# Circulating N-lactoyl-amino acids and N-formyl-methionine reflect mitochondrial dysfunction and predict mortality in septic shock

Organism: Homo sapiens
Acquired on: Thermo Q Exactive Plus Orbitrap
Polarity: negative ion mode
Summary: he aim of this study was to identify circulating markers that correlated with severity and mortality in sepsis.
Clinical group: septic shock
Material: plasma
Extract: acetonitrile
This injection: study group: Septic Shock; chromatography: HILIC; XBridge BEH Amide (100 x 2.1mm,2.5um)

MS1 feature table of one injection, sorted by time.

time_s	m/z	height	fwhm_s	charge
224	129.056	6.7e5	16	-
224	140.976	5.7e5	28	-
224	142.973	4.9e5	28	-
224	87.973	4.1e5	24	-
224	105.019	4.1e5	11	-
224	173.082	3.2e5	10	-
224	195.976	3.1e5	23	-
224	127.051	2.8e5	7	-
224	337.168	2.3e5	5	-
224	193.979	2.2e5	24	-
224	286.115	1.9e5	4	-
224	264.626	1.5e5	7	-
224	837.340	9.4e4	10	-
224	157.062	8.7e4	12	-
224	329.483	8.0e4	12	-
224	185.082	6.8e4	12	-
224	94.995	4.8e4	12	-
224	110.985	4.8e4	6	-
224	944.012	3.5e4	27	-
224	146.046	3.1e4	7	-
225	131.035	6.8e5	11	1
225	145.051	6.0e5	10	-
225	112.999	5.3e5	13	1
225	158.082	5.2e5	6	-
225	178.051	4.2e5	11	-
225	126.031	3.5e5	14	-
225	159.066	3.1e5	10	-
225	119.045	3.1e5	13	-
225	108.030	2.7e5	11	-
225	187.098	2.5e5	10	-
225	222.077	2.4e5	5	-
225	196.029	2.2e5	7	-
225	144.970	1.9e5	28	-
225	197.973	1.7e5	24	-
225	121.033	1.6e5	10	-
225	123.048	1.5e5	13	-
225	112.015	1.5e5	20	-
225	125.946	1.4e5	26	-
225	257.176	1.3e5	8	-
225	121.044	1.1e5	8	-
225	90.011	1.0e5	11	-
225	171.066	1.0e5	12	-
225	196.843	9.8e4	19	-
225	114.056	9.6e4	13	-
225	120.049	9.5e4	17	-
225	157.051	8.8e4	18	-
225	392.120	8.4e4	12	-
225	333.119	7.5e4	8	-
225	197.082	5.9e4	7	-
225	123.020	5.7e4	15	-
225	138.031	5.3e4	13	-
225	152.035	4.2e4	13	-
225	192.067	4.0e4	7	-
226	300.040	8.5e5	11	-
226	172.062	8.4e5	5	-
226	142.051	8.0e5	14	1
226	105.053	7.4e5	6	-
226	94.981	7.1e5	6	-
226	202.109	5.8e5	5	-
226	129.036	5.2e5	6	-
226	79.957	5.1e5	5	-
226	93.997	4.2e5	5	-
226	234.081	4.2e5	6	-
226	74.025	4.2e5	17	-
226	144.067	4.1e5	11	-
226	103.044	4.1e5	4	-
226	283.264	3.9e5	22	-
226	253.083	3.9e5	5	-
226	151.007	3.8e5	4	-
226	103.043	3.7e5	5	-
226	99.045	3.7e5	5	-
226	167.046	2.9e5	11	-
226	143.035	2.8e5	5	-
226	105.044	2.7e5	5	-
226	139.017	2.7e5	5	-
226	130.051	2.6e5	16	-
226	326.088	2.3e5	6	-
226	72.993	2.2e5	22	-
226	125.991	2.2e5	4	-
226	295.051	2.1e5	4	-
226	186.114	2.0e5	6	-
226	269.176	2.0e5	10	-
226	132.055	1.9e5	4	-
226	127.015	1.8e5	19	-
226	265.103	1.7e5	6	-
226	152.002	1.6e5	4	-
226	145.014	1.4e5	19	-
226	91.051	1.3e5	16	-
226	251.021	1.3e5	6	-
226	210.033	1.2e5	5	-
226	118.059	1.2e5	6	-
226	88.041	1.2e5	23	-
226	260.096	1.0e5	5	-
226	245.139	1.0e5	7	-
226	156.030	9.6e4	11	-
226	138.020	9.4e4	6	-
226	252.080	8.8e4	7	-
226	250.024	6.2e4	5	-
226	253.218	6.0e4	20	-
226	199.098	4.6e4	8	-
